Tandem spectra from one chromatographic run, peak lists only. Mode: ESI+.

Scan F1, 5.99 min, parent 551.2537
(157.085, 7), (302.217, 4), (357.290, 6), (415.292, 11), (437.266, 100), (438.274, 40), (455.287, 5), (457.313, 4), (488.929, 5), (505.258, 11), (506.253, 4), (523.227, 4)

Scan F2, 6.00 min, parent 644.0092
(90.976, 11), (128.949, 11), (200.951, 11), (236.931, 12), (324.155, 12), (342.874, 14), (396.228, 13), (437.266, 100), (438.264, 30), (455.275, 12), (505.249, 24), (557.200, 11), (573.234, 11), (574.242, 14)

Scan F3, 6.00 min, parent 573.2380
(138.053, 7), (234.936, 8), (321.937, 6), (323.166, 6), (341.235, 7), (411.096, 6), (437.262, 100), (438.274, 13), (443.242, 10), (444.970, 7), (455.270, 7), (505.249, 6), (506.251, 13), (533.726, 7)

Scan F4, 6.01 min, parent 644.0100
(158.961, 13), (247.167, 10), (300.999, 13), (304.919, 16), (328.853, 11), (437.266, 100), (438.274, 20), (505.250, 48), (506.255, 28), (522.231, 9), (573.235, 13), (574.245, 13), (579.202, 11), (597.187, 10)

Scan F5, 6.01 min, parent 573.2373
(169.075, 5), (213.157, 6), (238.156, 6), (289.882, 7), (321.133, 5), (419.261, 10), (436.952, 7), (437.267, 100), (438.268, 23), (467.265, 6), (505.254, 13), (529.224, 7), (570.878, 8), (573.242, 7)

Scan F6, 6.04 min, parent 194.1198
(107.051, 54), (133.065, 5), (135.044, 100), (135.089, 6), (136.045, 8), (152.083, 9), (184.932, 4), (194.116, 23)

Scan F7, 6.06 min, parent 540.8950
(100.989, 11), (174.954, 10), (200.951, 100), (253.180, 13), (332.885, 8), (334.844, 12), (336.924, 8), (349.119, 8), (350.038, 8), (437.263, 15), (482.901, 8), (483.266, 16), (496.229, 15), (538.249, 8)

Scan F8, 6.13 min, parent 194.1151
(84.935, 7), (98.057, 6), (107.048, 86), (108.049, 6), (123.092, 10), (133.068, 7), (134.078, 14), (135.044, 100), (136.044, 7), (139.110, 24), (149.048, 12), (177.077, 7), (192.175, 9), (194.117, 13)

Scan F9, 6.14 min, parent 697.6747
(90.982, 9), (126.949, 6), (128.956, 10), (158.966, 12), (214.943, 6), (289.034, 7), (348.908, 6), (360.320, 100), (361.329, 23), (391.048, 6), (430.993, 7), (437.251, 7), (623.326, 8), (670.122, 8)

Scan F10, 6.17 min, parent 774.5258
(90.975, 15), (158.188, 10), (158.965, 21), (200.952, 11), (226.951, 42), (227.877, 11), (264.932, 8), (300.876, 8), (304.916, 9), (378.855, 9), (437.192, 100), (438.194, 39), (508.821, 10), (533.263, 8)

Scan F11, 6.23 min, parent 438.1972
(106.968, 44), (109.100, 81), (128.951, 51), (136.125, 55), (157.967, 45), (184.887, 56), (186.942, 58), (234.118, 44), (284.136, 44), (303.124, 42), (391.691, 55), (397.302, 49), (435.186, 44), (438.193, 100)

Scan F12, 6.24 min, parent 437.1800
(83.086, 43), (125.131, 60), (128.952, 94), (156.961, 71), (174.981, 51), (176.970, 49), (184.892, 74), (198.950, 51), (235.127, 51), (283.264, 100), (300.295, 63), (303.116, 62), (340.337, 55), (409.176, 45)

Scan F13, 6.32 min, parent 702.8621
(90.978, 23), (158.962, 16), (184.077, 21), (200.950, 13), (226.951, 100), (253.083, 15), (360.326, 37), (361.329, 21), (365.145, 10), (365.233, 11), (366.134, 11), (437.193, 10), (640.735, 10), (643.992, 12)

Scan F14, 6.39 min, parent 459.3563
(120.987, 8), (184.887, 8), (228.130, 9), (228.227, 7), (263.110, 9), (291.135, 7), (322.240, 12), (329.152, 10), (459.358, 100)

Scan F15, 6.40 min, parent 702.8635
(90.975, 14), (128.951, 10), (158.969, 24), (216.925, 8), (226.950, 100), (227.960, 9), (361.336, 21), (362.330, 10), (362.923, 11), (365.135, 45), (366.140, 16), (430.911, 9), (556.903, 11), (644.019, 9)

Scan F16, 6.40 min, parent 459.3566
(143.010, 7), (184.891, 10), (190.924, 5), (201.091, 5), (231.114, 6), (256.137, 4), (311.918, 4), (313.812, 3), (339.149, 5), (393.150, 4), (438.212, 6), (455.297, 6), (459.356, 100)

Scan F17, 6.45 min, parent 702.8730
(158.963, 43), (184.075, 16), (184.887, 10), (200.948, 20), (226.952, 100), (228.901, 9), (292.871, 13), (362.931, 9), (365.163, 19), (378.246, 13), (430.917, 9), (481.252, 9), (519.258, 11), (700.982, 10)

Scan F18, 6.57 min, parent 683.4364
(174.948, 7), (236.162, 5), (242.847, 6), (264.930, 5), (325.117, 5), (342.092, 5), (342.883, 6), (345.237, 6), (359.036, 6), (390.915, 6), (499.156, 6), (530.884, 6), (598.342, 10), (683.431, 100)

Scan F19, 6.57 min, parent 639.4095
(199.097, 6), (200.949, 7), (210.940, 5), (213.111, 4), (226.957, 5), (242.940, 6), (263.121, 5), (282.820, 5), (295.867, 5), (301.144, 18), (310.817, 4), (513.119, 5), (553.310, 7), (639.406, 100)

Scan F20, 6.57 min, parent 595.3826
(83.086, 5), (158.956, 5), (184.892, 17), (238.933, 5), (251.050, 5), (252.879, 25), (261.110, 7), (283.260, 5), (312.322, 6), (320.870, 9), (478.203, 8), (479.204, 8), (559.402, 9), (595.384, 100)

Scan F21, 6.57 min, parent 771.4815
(158.965, 22), (163.140, 12), (184.070, 17), (226.949, 100), (362.934, 25), (368.884, 16), (430.853, 17), (430.918, 16), (437.193, 76), (535.223, 11), (566.878, 10), (692.843, 9), (721.705, 11), (771.482, 16)

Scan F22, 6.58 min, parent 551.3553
(128.955, 6), (184.889, 9), (185.917, 5), (200.955, 11), (208.893, 5), (224.195, 8), (265.137, 5), (304.961, 6), (341.017, 6), (345.248, 8), (465.259, 7), (517.830, 9), (549.283, 6), (551.356, 100)

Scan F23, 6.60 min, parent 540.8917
(128.954, 9), (184.893, 9), (200.951, 100), (220.902, 6), (226.875, 7), (226.955, 10), (256.266, 9), (283.261, 5), (284.300, 6), (311.303, 9), (320.875, 6), (336.928, 11), (481.243, 7), (538.339, 6)

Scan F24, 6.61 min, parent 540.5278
(200.950, 100), (226.872, 8), (228.955, 8), (244.958, 9), (256.265, 20), (284.292, 14), (286.010, 8), (291.189, 7), (311.302, 8), (336.924, 14), (475.254, 7), (521.298, 7), (537.259, 12), (540.532, 20)

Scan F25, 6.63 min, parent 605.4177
(148.956, 8), (156.987, 7), (158.966, 20), (174.181, 11), (200.951, 100), (252.876, 8), (267.159, 9), (334.162, 9), (352.838, 9), (361.237, 8), (420.815, 11), (553.232, 7), (586.256, 8), (605.424, 56)

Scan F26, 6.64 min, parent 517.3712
(83.061, 17), (128.952, 28), (129.960, 9), (155.962, 13), (158.963, 12), (164.909, 13), (175.036, 12), (176.029, 11), (250.871, 13), (270.316, 12), (344.208, 10), (373.222, 11), (492.799, 10), (517.373, 100)

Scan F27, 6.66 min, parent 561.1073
(90.975, 48), (189.038, 46), (200.954, 37), (218.920, 55), (288.149, 30), (331.105, 38), (335.883, 34), (343.868, 61), (352.922, 55), (357.137, 100), (360.288, 30), (375.222, 39), (469.298, 43), (559.125, 83)

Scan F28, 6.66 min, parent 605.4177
(174.954, 6), (184.882, 8), (200.952, 100), (207.112, 5), (226.951, 13), (264.927, 11), (277.139, 6), (310.936, 7), (336.930, 8), (378.237, 6), (514.787, 8), (579.356, 7), (603.163, 6), (605.424, 68)

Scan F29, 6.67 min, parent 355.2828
(77.004, 8), (90.976, 35), (101.041, 13), (101.061, 8), (106.073, 11), (113.045, 12), (115.057, 15), (119.049, 16), (133.047, 9), (133.068, 22), (196.175, 8), (200.954, 8), (312.223, 10), (355.280, 100)

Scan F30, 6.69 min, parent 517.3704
(77.037, 8), (117.062, 8), (184.886, 8), (211.085, 7), (225.077, 9), (229.233, 8), (245.995, 8), (251.133, 14), (268.946, 8), (277.162, 7), (334.014, 9), (515.308, 7), (515.449, 11), (517.367, 100)

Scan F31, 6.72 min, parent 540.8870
(100.120, 9), (161.019, 9), (200.953, 100), (201.953, 12), (226.879, 9), (226.949, 11), (252.874, 8), (256.266, 25), (257.264, 11), (274.271, 8), (284.288, 21), (311.295, 32), (312.301, 13), (510.342, 8)

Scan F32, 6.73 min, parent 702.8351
(90.975, 15), (158.962, 20), (200.962, 5), (226.951, 100), (227.222, 5), (250.192, 6), (278.861, 5), (294.933, 5), (362.853, 6), (394.875, 5), (498.914, 5), (521.291, 7), (544.943, 5), (598.367, 8)

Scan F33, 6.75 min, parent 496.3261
(83.060, 25), (90.978, 62), (158.964, 78), (184.892, 6), (226.763, 6), (226.951, 100), (254.076, 6), (297.203, 5), (354.181, 6), (358.159, 8), (362.044, 6), (376.246, 6), (437.205, 6), (496.320, 11)

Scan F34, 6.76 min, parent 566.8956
(90.977, 47), (101.060, 10), (158.964, 88), (195.117, 10), (226.880, 44), (226.952, 100), (248.205, 8), (254.901, 9), (284.294, 22), (311.298, 27), (312.328, 9), (362.199, 8), (362.930, 9), (565.363, 9)

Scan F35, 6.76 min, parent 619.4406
(291.938, 14), (331.960, 13), (351.964, 17), (352.944, 8), (391.979, 10), (393.971, 32), (413.988, 10), (415.965, 11), (455.989, 16), (475.988, 23), (477.987, 23), (540.006, 100), (541.009, 11), (558.014, 31)

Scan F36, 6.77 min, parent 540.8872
(88.075, 8), (158.964, 8), (200.951, 100), (201.956, 7), (226.875, 8), (226.948, 5), (239.248, 4), (256.262, 38), (284.267, 8), (284.293, 6), (299.268, 5), (311.296, 19), (336.929, 8), (407.246, 6)

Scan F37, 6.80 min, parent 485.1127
(85.102, 20), (90.974, 26), (158.964, 62), (216.921, 21), (226.954, 32), (230.240, 22), (240.228, 25), (246.253, 23), (323.260, 27), (332.985, 29), (357.226, 21), (375.203, 24), (438.276, 21), (485.107, 100)

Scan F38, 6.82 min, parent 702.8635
(90.977, 16), (140.068, 6), (158.965, 59), (184.887, 10), (216.946, 7), (226.951, 100), (227.952, 11), (295.866, 7), (346.788, 6), (362.853, 9), (362.924, 41), (363.923, 6), (430.920, 10), (438.196, 6)

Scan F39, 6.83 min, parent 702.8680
(90.978, 10), (158.967, 12), (184.080, 4), (197.070, 4), (226.951, 100), (227.953, 8), (359.943, 4), (362.860, 8), (362.927, 8), (430.800, 5), (559.533, 4)

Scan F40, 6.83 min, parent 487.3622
(90.976, 7), (99.078, 4), (158.963, 6), (184.993, 4), (226.957, 4), (229.237, 5), (313.306, 4), (345.735, 6), (430.335, 4), (438.275, 5), (443.214, 5), (484.471, 4), (485.117, 8), (487.362, 100)

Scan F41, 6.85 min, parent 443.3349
(86.910, 9), (128.952, 21), (158.062, 7), (226.096, 7), (234.062, 6), (249.170, 6), (262.865, 7), (264.935, 10), (284.836, 10), (288.237, 7), (361.229, 7), (385.305, 7), (395.134, 9), (443.330, 100)

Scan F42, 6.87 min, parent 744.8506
(157.099, 5), (158.962, 16), (200.952, 100), (226.955, 16), (268.952, 5), (293.871, 4), (336.927, 34), (404.839, 6), (404.917, 14), (426.838, 6), (514.894, 4), (605.554, 7), (664.080, 4), (742.980, 4)

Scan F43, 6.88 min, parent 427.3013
(90.976, 100), (154.060, 5), (158.965, 40), (165.014, 5), (169.036, 6), (226.875, 6), (226.951, 30), (251.154, 5), (255.144, 5), (315.116, 9), (357.145, 16), (379.263, 7), (425.282, 5), (427.302, 49)

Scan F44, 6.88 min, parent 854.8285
(158.964, 66), (174.956, 28), (189.062, 14), (200.950, 74), (226.947, 38), (242.942, 34), (310.927, 82), (336.925, 21), (378.911, 42), (446.903, 100), (514.897, 36), (582.879, 28), (586.860, 15), (804.961, 14)

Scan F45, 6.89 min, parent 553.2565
(83.054, 1), (158.962, 3), (216.928, 2), (241.083, 1), (378.304, 2), (419.186, 5), (419.236, 1), (420.186, 6), (488.243, 2), (495.278, 1), (550.629, 23), (551.328, 2), (551.632, 7), (553.257, 100)

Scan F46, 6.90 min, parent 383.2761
(79.052, 8), (83.083, 7), (90.978, 10), (95.048, 8), (111.114, 6), (135.077, 6), (149.097, 6), (251.233, 4), (323.114, 8), (339.208, 6), (341.238, 5), (343.227, 6), (381.233, 10), (383.278, 100)

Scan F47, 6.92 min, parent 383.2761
(83.059, 9), (153.020, 8), (177.127, 10), (178.122, 8), (181.076, 7), (184.892, 6), (187.034, 9), (193.148, 9), (247.949, 5), (261.187, 9), (269.133, 6), (316.193, 4), (364.999, 6), (383.275, 100)

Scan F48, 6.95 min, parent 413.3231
(90.976, 8), (120.091, 4), (132.988, 10), (175.031, 5), (179.069, 6), (209.019, 6), (250.090, 9), (308.175, 8), (311.232, 7), (343.217, 9), (410.420, 5), (411.220, 4), (413.320, 100)

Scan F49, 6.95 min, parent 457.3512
(79.001, 7), (95.017, 11), (184.886, 46), (185.887, 8), (187.157, 11), (197.083, 8), (256.253, 12), (329.201, 9), (416.192, 11), (455.221, 10), (455.271, 10), (455.311, 8), (455.346, 11), (457.347, 100)

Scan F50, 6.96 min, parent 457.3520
(90.978, 8), (140.962, 8), (184.890, 26), (200.205, 12), (224.037, 11), (224.928, 9), (252.876, 9), (261.131, 12), (320.857, 8), (321.151, 10), (374.142, 8), (383.217, 9), (455.339, 8), (457.351, 100)

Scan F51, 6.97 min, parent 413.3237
(95.084, 8), (119.083, 16), (135.086, 8), (273.087, 7), (296.256, 17), (376.306, 5), (413.324, 100)

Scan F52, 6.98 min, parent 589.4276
(90.976, 11), (184.890, 12), (200.950, 10), (250.179, 13), (252.875, 33), (319.001, 10), (359.676, 7), (374.811, 9), (513.575, 8), (522.406, 10), (587.415, 8), (587.447, 7), (587.552, 28), (589.427, 100)

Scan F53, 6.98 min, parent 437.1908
(135.118, 7), (184.887, 33), (185.888, 16), (186.906, 8), (202.904, 13), (252.878, 37), (267.120, 11), (287.124, 8), (301.082, 7), (305.238, 8), (319.187, 7), (346.794, 8), (394.311, 8), (437.195, 100)

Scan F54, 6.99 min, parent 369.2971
(107.048, 5), (123.119, 5), (128.954, 7), (179.070, 6), (185.859, 4), (185.894, 9), (186.891, 5), (200.962, 6), (203.027, 6), (301.108, 6), (367.138, 6), (369.298, 100)

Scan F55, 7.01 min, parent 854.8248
(90.975, 22), (158.964, 23), (174.953, 27), (200.950, 39), (226.954, 25), (242.942, 23), (310.927, 66), (336.929, 28), (341.938, 12), (378.912, 100), (446.902, 45), (514.890, 31), (582.875, 29), (851.582, 13)

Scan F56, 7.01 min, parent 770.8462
(83.061, 5), (90.978, 4), (158.964, 17), (200.954, 6), (226.951, 100), (227.952, 8), (294.944, 7), (362.927, 30), (430.914, 10), (437.214, 4)

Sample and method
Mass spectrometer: maXis
Strain: Bifidobacterium breve EX336960VC18
Medium: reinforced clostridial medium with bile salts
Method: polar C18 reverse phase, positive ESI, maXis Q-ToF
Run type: medium control
Extract: methanol
Time: 72 h anaerobic incubation
Project: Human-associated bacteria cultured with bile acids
